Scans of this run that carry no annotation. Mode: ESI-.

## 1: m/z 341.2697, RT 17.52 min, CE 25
75.0076 100
110.9355 14
115.9198 39
158.9750 31
222.8400 61
239.0410 15
281.0883 25
283.2641 37
297.2443 39
301.2367 25

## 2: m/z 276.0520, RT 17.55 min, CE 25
98.0129 5
110.9297 5
200.0288 7
208.0647 100

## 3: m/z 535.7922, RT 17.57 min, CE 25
110.9218 89
200.0867 62
301.2128 100
329.7860 91

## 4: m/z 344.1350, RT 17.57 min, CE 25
118.9632 61
208.0640 100
241.8886 72
257.8171 73
311.2730 65

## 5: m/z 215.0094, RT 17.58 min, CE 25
182.8588 1
215.0092 100

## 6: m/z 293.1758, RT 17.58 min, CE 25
156.9794 2
193.1592 16
208.0638 16
220.1462 19
221.1292 3
221.1542 72
236.0778 2
236.1050 100
249.1860 9
293.1774 73

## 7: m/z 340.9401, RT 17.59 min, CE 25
75.0076 97
75.0119 15
115.9198 63
158.9749 54
216.0850 15
222.8402 100
230.2292 17
239.0400 16
283.2645 35
297.2438 41

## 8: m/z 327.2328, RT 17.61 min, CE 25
75.0076 37
75.0621 28
149.9036 26
192.0036 28
283.2430 100
316.6766 31

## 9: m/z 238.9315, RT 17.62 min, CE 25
102.9557 100
112.9847 18
154.0636 10
195.1023 21
195.1386 65
195.9632 10
197.0863 9
223.0279 18

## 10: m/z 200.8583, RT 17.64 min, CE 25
97.0283 2
99.9248 14
115.9195 6
139.0762 2
139.1120 9
157.0858 3
158.8920 9
158.9746 2
183.1021 3
200.8583 100

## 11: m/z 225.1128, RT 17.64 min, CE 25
112.9844 11
148.9000 11
163.8869 19
164.8949 26
181.0852 14
181.1229 28
181.1591 15
192.8904 24
207.1031 24
225.1125 100

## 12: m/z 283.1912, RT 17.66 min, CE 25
221.1902 13
226.7441 14
226.7675 16
239.2014 13
265.1799 13
283.1953 100

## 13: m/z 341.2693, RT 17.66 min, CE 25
75.0075 100
115.9197 51
158.9748 43
222.8404 81
230.2796 14
239.0408 16
281.0879 29
283.2638 41
297.2428 51
341.2700 32

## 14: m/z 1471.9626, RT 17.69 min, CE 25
168.0490 38
238.9477 32
279.2326 98
415.2233 50
1201.5162 43
1258.5948 43
1471.9491 100

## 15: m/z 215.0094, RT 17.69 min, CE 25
182.8595 1
215.0092 100

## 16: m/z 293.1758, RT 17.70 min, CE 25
193.1583 14
208.0649 12
220.1461 19
221.1541 76
235.1295 2
236.0771 3
236.1051 100
236.1329 3
249.1856 8
293.1775 71

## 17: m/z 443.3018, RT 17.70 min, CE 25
88.0720 23
113.0229 100
120.2912 27
128.7115 18
263.6461 20
301.2173 68

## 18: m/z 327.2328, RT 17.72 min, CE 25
75.0073 34
197.2288 21
234.0360 27
269.2114 37
283.2425 100
301.2186 79

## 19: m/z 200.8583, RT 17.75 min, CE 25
97.0282 4
99.9245 15
115.9198 5
139.0756 5
139.1118 14
157.0864 6
158.8924 14
183.0655 4
183.1017 10
200.8584 100

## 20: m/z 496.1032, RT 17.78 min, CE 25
207.9004 31
219.9617 29
301.2064 55
301.2395 39
395.2962 30
458.1322 100
460.1277 82
496.1026 83

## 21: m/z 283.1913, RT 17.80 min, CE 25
221.1912 19
239.2030 14
265.1806 11
283.1954 100

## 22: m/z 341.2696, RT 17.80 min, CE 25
75.0075 100
115.9200 19
146.9858 12
168.8348 13
222.8405 23
239.0398 30
281.0881 27
283.2646 32
297.2428 48
341.2707 26

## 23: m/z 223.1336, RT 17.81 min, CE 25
112.9228 12
146.8977 18
161.8841 38
162.8921 82
176.8361 21
179.0706 21
179.1072 36
181.1222 31
190.8881 62
223.1336 100

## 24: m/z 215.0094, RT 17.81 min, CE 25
182.8594 1
215.0092 100

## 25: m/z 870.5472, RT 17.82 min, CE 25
112.9847 100
157.9562 15
301.2075 29
314.7649 22

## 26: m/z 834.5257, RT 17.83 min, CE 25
280.9114 14
283.2640 71
301.2173 39
303.2320 100
311.2211 18
324.1444 15
594.5773 15
766.5413 48
774.5265 17
834.5347 18

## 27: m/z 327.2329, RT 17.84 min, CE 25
75.0076 42
283.2423 100
301.2362 62
306.9519 27

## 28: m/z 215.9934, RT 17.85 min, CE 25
125.8724 1
144.0082 2
157.8620 1
215.9929 100

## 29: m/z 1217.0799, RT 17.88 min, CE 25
110.9947 57
255.2324 87
301.2322 100
303.2337 72
851.2565 68

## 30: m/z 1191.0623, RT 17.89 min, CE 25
134.1051 20
201.1141 20
301.2325 100
571.9565 23
779.4049 23

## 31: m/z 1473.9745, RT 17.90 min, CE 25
110.9355 32
152.9959 25
279.2327 91
301.2364 100
415.2259 43
453.2577 26
599.1603 23
671.9935 31
843.1656 33
892.6456 31

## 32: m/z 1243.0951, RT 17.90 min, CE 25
144.8917 51
144.9047 61
301.2024 98
301.2418 100
619.3853 57

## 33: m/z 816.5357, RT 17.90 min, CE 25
227.0249 49
227.0482 90
279.2317 40
303.2337 100
565.5564 36
641.0776 41
656.8270 44

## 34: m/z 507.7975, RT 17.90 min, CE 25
168.8718 84
178.3916 92
329.7852 95
496.7899 100

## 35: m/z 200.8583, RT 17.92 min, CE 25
97.0283 5
99.9247 13
112.9388 4
139.0755 5
139.1120 17
157.0859 6
158.8922 16
183.0651 4
183.1019 9
200.8584 100

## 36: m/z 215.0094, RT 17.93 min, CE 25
182.8586 1
215.0092 100

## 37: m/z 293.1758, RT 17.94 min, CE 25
144.8952 2
148.9548 2
193.1591 15
208.0644 10
220.1472 14
221.1544 69
227.1323 6
236.1051 100
249.1852 10
293.1780 75

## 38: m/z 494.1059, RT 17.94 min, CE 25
131.1227 7
152.8117 7
220.8516 11
222.8504 20
329.2673 7
456.1328 42
458.1298 100
494.1062 51

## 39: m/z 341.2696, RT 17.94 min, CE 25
75.0076 100
115.9197 45
158.9742 31
222.8398 38
228.2275 31
239.0399 20
281.0888 24
283.2633 34
297.2430 37
341.2686 20

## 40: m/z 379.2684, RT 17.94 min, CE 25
107.9115 41
174.9548 65
276.7348 38
301.2001 82
301.2367 100
367.1201 52

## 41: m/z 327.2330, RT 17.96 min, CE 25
75.0076 47
96.8939 25
115.8984 26
130.9369 25
146.0382 25
168.0432 29
283.2426 91
301.2193 100

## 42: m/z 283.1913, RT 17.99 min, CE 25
239.2013 10
265.1811 17
283.1945 100

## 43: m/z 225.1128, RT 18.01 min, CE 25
99.9249 36
137.0962 16
163.1111 18
163.8866 29
164.8948 29
178.8332 20
181.0861 16
181.1230 26
181.1582 17
225.1124 100

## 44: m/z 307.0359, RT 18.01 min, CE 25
77.0259 6
102.9559 37
181.1607 7
260.9316 8
301.2239 11
304.0907 6
307.0358 100

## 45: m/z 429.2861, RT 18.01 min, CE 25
75.4156 47
83.0491 57
99.0076 91
138.7284 37
267.3741 39
294.6368 45
301.2152 100

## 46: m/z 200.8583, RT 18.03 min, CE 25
97.0285 4
99.9245 13
115.9198 3
139.1119 14
157.0865 5
158.8924 13
158.9754 2
183.0656 4
183.1025 7
200.8584 100

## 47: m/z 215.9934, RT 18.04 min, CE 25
144.0081 2
157.8620 1
215.9929 100

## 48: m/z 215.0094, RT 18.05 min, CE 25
182.8591 2
215.0093 100

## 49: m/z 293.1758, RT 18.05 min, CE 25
121.8559 2
193.1592 15
208.0638 10
220.1458 15
221.1541 70
236.0769 2
236.1050 100
236.1328 2
249.1855 10
293.1779 76

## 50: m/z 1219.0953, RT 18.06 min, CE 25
110.9261 30
226.8689 100
301.2383 44
496.5568 30
691.6223 28

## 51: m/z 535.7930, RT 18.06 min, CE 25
78.1103 53
183.8618 55
227.0317 84
227.0544 100
263.7746 52
274.1702 64
275.3461 57
301.2125 98
329.7856 71

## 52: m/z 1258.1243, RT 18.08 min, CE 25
301.2062 7
301.2482 4
317.0308 2
361.0622 2
404.0718 2
408.9188 2
650.4905 2
676.7793 2
957.2152 2
1258.1245 100

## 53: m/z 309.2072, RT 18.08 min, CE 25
115.9195 40
149.0962 95
153.1531 32
174.9554 67
185.0791 38
286.0788 45
293.2108 65
301.1998 51
301.2346 100

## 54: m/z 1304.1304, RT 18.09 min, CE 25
104.0548 76
202.0062 100
301.2348 99
393.6845 84
678.0592 84
772.7812 89

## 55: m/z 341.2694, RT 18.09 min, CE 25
75.0077 100
115.9202 24
158.9749 20
222.8406 39
239.0404 20
281.0888 29
283.2651 41
297.2423 46
301.2379 25
341.2704 29

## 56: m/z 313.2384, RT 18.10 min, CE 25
75.0075 100
125.8741 4
142.1606 4
229.9843 6
230.0612 4
255.2323 32
269.2138 12
280.9167 5
313.2390 57

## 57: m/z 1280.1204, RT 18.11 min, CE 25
110.9435 49
134.9429 36
168.8840 37
287.6928 47
301.2341 100
626.6925 36
670.6981 42
811.4122 36
1164.5997 42
1262.6477 39

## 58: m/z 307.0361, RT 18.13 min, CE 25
80.0961 7
102.9557 32
110.9359 8
120.0681 6
301.2034 14
301.2429 14
307.0361 100

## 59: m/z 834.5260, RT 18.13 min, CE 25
94.0340 32
152.9957 39
206.8746 32
283.2632 86
303.2322 100
406.9549 30
639.5637 36
669.7749 38
747.4865 47
766.5419 47

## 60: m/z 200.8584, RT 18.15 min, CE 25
99.9246 13
115.9197 4
139.0757 5
139.1123 11
157.0863 6
158.8918 13
163.8385 4
165.8360 3
183.1013 9
200.8582 100

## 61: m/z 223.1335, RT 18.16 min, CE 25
99.9246 11
146.8979 17
161.8846 41
162.8922 66
176.8363 40
179.0708 20
179.1071 40
181.1232 18
190.8879 33
223.1336 100

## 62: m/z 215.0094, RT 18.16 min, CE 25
182.8595 1
215.0092 100

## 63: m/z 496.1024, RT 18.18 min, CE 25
222.8504 25
301.2059 37
301.2396 29
458.1303 90
460.1263 89
496.1030 100

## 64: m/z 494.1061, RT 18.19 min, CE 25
84.0456 4
220.8533 14
222.8508 23
228.9520 7
301.2237 5
316.1391 4
456.1324 47
456.2018 6
458.1289 100
494.1066 68

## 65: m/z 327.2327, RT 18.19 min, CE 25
75.0072 25
93.0196 19
104.1052 19
115.9334 18
269.2142 26
283.2433 100
301.1979 22
301.2321 67

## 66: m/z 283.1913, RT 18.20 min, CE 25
79.0488 8
110.9369 8
181.8937 7
221.1905 15
239.2008 17
240.8719 8
265.1797 18
283.1945 100

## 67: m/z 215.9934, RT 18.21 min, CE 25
144.0080 2
157.8627 1
215.9933 100

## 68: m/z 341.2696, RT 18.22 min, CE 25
75.0076 100
115.9202 45
158.9746 42
222.8412 81
239.0415 28
283.2645 35
297.2441 48
301.2013 39
301.2386 26
341.2718 41

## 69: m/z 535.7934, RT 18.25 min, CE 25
168.0451 54
172.1602 55
301.2275 100
329.7876 80

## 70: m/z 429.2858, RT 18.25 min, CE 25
83.0490 88
99.0077 100
124.1087 47
243.0163 60
407.2612 57

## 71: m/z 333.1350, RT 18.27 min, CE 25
110.9307 12
156.0459 10
227.8232 27
242.8230 9
265.1474 100
301.2152 11

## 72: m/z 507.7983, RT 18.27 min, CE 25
196.0947 58
251.0106 66
329.7847 100
401.9160 63

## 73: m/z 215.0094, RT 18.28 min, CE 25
182.8598 2
215.0092 100

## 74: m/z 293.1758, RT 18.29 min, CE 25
127.8612 2
193.1593 15
208.0649 11
220.1463 18
221.1293 2
221.1542 68
236.1050 100
249.1856 8
291.2230 2
293.1779 74

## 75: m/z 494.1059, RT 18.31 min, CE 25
168.0412 6
220.8537 10
222.8500 20
228.9622 7
393.3060 5
456.1339 46
458.1302 100
494.1051 64

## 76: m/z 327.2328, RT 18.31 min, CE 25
75.0073 55
110.9327 31
255.2319 26
269.2133 33
283.2424 100
301.2286 70
310.7357 30

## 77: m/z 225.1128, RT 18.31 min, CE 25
99.9247 34
163.1122 16
163.8863 13
164.8948 30
178.8331 35
181.0858 17
181.1225 37
192.8907 15
207.1016 19
225.1124 100

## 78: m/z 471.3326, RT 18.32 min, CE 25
113.0236 100
121.0261 73
168.0457 68
175.8380 60
197.1333 71
197.9569 64
227.2016 71
233.1022 77
255.2331 67
301.2182 98

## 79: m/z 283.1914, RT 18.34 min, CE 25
89.8786 53
144.8977 59
165.0927 52
221.1907 100
239.2003 97
265.1804 66

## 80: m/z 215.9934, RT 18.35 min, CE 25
125.8726 1
144.0081 2
157.8623 1
215.9931 100

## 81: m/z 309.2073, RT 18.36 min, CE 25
75.0074 51
149.0964 100
174.9544 43
222.8494 70
293.2130 61

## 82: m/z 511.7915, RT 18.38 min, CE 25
100.1197 41
168.0464 37
301.2304 100
356.2638 31
381.1956 29

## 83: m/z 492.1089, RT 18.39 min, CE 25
105.1308 3
220.8534 26
228.0947 7
370.7656 3
456.1323 100
492.1090 50

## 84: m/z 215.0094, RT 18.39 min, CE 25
182.8594 2
215.0092 100

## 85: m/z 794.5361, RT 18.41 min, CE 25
255.2336 16
259.2430 8
279.2325 16
281.2482 20
283.2641 45
301.2255 7
303.2327 100
331.2639 11
744.5531 15
794.5417 67

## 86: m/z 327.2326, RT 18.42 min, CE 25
75.0075 57
137.1589 23
216.7468 22
228.8214 28
237.1942 22
283.2432 100
301.2285 31

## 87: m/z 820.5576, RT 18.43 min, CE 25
85.0875 47
99.9322 38
110.9298 44
110.9383 44
169.8342 44
255.2326 60
279.2325 100
770.5755 49

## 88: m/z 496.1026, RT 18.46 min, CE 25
144.9042 14
150.9176 13
222.8500 32
224.8456 20
301.2265 45
319.9502 13
407.4706 16
458.1305 85
460.1306 67
496.1040 100

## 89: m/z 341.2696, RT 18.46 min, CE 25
75.0076 100
115.9200 56
158.9746 41
222.8396 74
239.0416 30
281.0879 40
283.2636 23
297.2425 48
301.2186 27
341.2705 40

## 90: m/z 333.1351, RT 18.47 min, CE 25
103.8883 8
110.9420 8
232.1700 7
242.8260 11
265.1477 100
301.2025 8
301.2360 11

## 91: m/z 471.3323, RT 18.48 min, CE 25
97.0649 54
113.0238 73
142.8725 46
142.8869 39
180.0984 41
229.7558 53
301.2020 93
301.2417 100
310.2391 41
425.3022 44

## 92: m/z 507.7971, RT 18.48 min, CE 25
87.0865 29
98.2704 31
148.3868 28
301.2247 100
332.9489 30

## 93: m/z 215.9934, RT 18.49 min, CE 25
125.8724 1
144.0081 2
157.8625 1
215.9932 100

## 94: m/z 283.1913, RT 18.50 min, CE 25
197.2240 8
221.1911 9
265.1801 20
283.1949 100

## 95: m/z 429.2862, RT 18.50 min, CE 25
83.0490 33
99.0077 49
113.9419 33
125.1270 34
227.1818 36
227.2056 100
301.2034 36
301.2378 63

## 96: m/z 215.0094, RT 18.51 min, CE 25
182.8585 1
215.0093 100

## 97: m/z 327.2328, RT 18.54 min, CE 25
75.0074 36
146.9366 22
283.2427 100
301.2268 70

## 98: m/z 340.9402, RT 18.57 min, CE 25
75.0075 71
115.9194 59
144.8888 17
158.9747 60
168.0423 14
222.8410 100
281.0873 29
283.2637 19
297.2435 41
301.2105 14

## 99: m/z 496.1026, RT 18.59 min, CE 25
98.8587 12
222.8507 24
228.7442 18
301.2207 11
325.7072 12
458.1299 100
460.1266 65
496.1049 91

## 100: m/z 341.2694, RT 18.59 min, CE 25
75.0075 100
115.9200 72
158.9747 56
222.8398 73
239.0398 46
281.0879 35
283.2654 38
297.2432 54
301.2283 46
307.9001 18

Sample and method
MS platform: Thermo Q Exactive Plus Orbitrap
Study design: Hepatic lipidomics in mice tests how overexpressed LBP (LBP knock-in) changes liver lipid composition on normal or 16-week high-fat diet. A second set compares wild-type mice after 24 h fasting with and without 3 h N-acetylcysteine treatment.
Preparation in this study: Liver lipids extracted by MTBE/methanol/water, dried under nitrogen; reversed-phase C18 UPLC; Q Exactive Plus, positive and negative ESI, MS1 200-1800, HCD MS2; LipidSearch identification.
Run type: pooled QC
Method: negative mode, reversed phase C18
Sample: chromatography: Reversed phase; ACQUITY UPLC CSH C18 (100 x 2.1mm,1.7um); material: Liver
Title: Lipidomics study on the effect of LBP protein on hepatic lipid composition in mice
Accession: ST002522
